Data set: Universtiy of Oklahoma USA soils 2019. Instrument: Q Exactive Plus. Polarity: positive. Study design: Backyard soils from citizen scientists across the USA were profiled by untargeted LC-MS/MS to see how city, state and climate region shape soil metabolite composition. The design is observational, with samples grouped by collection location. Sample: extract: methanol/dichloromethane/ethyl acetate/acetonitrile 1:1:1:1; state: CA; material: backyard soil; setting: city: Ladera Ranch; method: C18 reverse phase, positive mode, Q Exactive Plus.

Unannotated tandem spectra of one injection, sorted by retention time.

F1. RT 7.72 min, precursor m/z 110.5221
56.9654 42
69.0453 59
72.9377 73
77.9992 116
87.0044 999
88.0046 392
90.9481 53
96.0096 119
97.0098 239
99.0134 72

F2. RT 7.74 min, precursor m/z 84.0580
56.0501 645
84.0559 999

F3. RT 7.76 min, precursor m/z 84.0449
56.0502 176
84.0448 999

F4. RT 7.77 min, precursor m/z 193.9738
58.0657 272
107.0493 192
135.0438 999

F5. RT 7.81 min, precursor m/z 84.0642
51.9708 52
56.0502 999

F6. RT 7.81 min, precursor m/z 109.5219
69.0453 42
72.9377 47
77.9992 157
86.0067 47
87.0044 999
96.0096 123
98.0137 61

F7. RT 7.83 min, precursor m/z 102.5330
56.9655 999
70.0134 119
79.0184 347
88.0235 187

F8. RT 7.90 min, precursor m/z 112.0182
89.0023 999
98.0076 548
112.0181 240

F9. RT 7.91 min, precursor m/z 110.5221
69.0455 65
72.9376 76
77.9991 119
87.0044 999
88.0046 612
90.9482 55
96.0096 133
97.0098 352
99.0137 87

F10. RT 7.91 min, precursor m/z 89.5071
61.0291 139
72.0449 235
72.0813 999

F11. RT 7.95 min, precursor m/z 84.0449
56.0502 207
84.0448 999

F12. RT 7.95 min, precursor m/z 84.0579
56.0502 478
84.0559 999

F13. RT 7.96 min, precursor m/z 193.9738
58.0658 258
107.0494 211
135.0439 999

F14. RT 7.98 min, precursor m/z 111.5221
56.9656 68
57.9300 46
70.0656 56
88.0046 999
89.0023 701
97.0098 451
98.0076 296

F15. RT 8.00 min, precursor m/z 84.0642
56.0502 999
81.0306 60

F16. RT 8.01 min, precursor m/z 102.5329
56.9655 999
70.0132 44
79.0183 347
88.0236 166

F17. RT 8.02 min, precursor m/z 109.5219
69.0453 48
72.9376 42
77.9992 117
86.0068 46
87.0044 999
96.0097 101
98.0139 87

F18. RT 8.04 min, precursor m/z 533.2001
69.9553 155
116.0232 45
117.0313 408
180.9928 104
375.1961 829
469.2350 61
533.1996 999

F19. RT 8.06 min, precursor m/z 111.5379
88.0047 977
89.0024 999
97.0097 739
98.0073 578
100.0117 60
101.0120 54

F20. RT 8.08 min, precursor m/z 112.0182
88.0047 88
89.0023 999
98.0075 552
112.0182 328

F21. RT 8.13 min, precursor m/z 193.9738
58.0658 279
107.0494 190
135.0440 999

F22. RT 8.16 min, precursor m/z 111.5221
70.0657 107
77.0133 42
88.0046 999
89.0023 497
97.0097 582
98.0075 349

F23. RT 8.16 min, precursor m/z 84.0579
56.0502 589
84.0559 999

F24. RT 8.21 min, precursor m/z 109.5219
69.0453 96
72.9376 57
77.9992 126
87.0044 999
96.0096 101
98.0139 163

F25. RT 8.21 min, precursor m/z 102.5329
56.9655 999
69.8853 108
69.8894 68
70.0131 106
79.0183 293
88.0236 238

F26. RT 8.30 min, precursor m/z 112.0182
69.9131 110
88.0045 63
89.0023 999
98.0076 459
100.0140 61
112.0181 243

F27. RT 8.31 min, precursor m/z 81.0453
54.0345 840
63.8906 60
71.0782 142
79.0547 427
81.0452 999

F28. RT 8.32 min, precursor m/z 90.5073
65.9313 44
70.0657 105
72.0813 999

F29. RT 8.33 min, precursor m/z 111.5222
70.0658 59
88.0046 999
89.0023 461
97.0098 687
98.0075 297

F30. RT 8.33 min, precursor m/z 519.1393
73.0473 360
91.0577 554
114.0734 131
149.0447 279
167.0552 467
190.0712 81
225.0426 116
227.0222 51
239.0944 88
266.9984 179
281.0503 145
283.0297 245
299.0609 999
322.0771 47
344.9755 260
359.0269 90
415.0363 201

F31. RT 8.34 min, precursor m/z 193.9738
58.0658 248
107.0493 182
135.0440 999
176.0702 45

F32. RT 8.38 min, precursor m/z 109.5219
67.0547 47
69.0453 148
77.9993 112
87.0044 999
96.0095 84
98.0138 132

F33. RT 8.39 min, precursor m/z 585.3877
57.9606 40
93.8813 46
137.9685 42
153.0542 176
171.0650 270
172.9954 40
205.1702 196
239.7804 44
317.1866 80
335.1970 269
401.6538 45
421.2552 915
585.3890 999

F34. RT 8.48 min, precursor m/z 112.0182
70.0656 51
88.0045 108
89.0023 999
98.0076 597
101.0111 61
112.0181 311

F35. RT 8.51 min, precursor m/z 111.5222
70.0657 64
88.0046 999
89.0023 467
97.0098 578
98.0075 319
100.0131 60
106.0150 53

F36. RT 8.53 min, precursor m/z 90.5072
65.0392 68
72.0813 999

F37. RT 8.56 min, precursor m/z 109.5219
68.0501 43
69.0453 182
72.9375 74
74.9980 49
77.9992 139
87.0044 999
93.0451 60
96.0096 139
98.0138 190

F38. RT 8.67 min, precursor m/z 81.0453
54.0346 999
79.0549 217
81.0451 926

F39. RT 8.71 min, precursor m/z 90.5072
70.0660 65
72.0813 999

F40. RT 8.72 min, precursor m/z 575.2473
71.0790 51
117.0311 571
180.9938 57
353.2807 49
417.2426 999
511.2867 109
575.2462 969
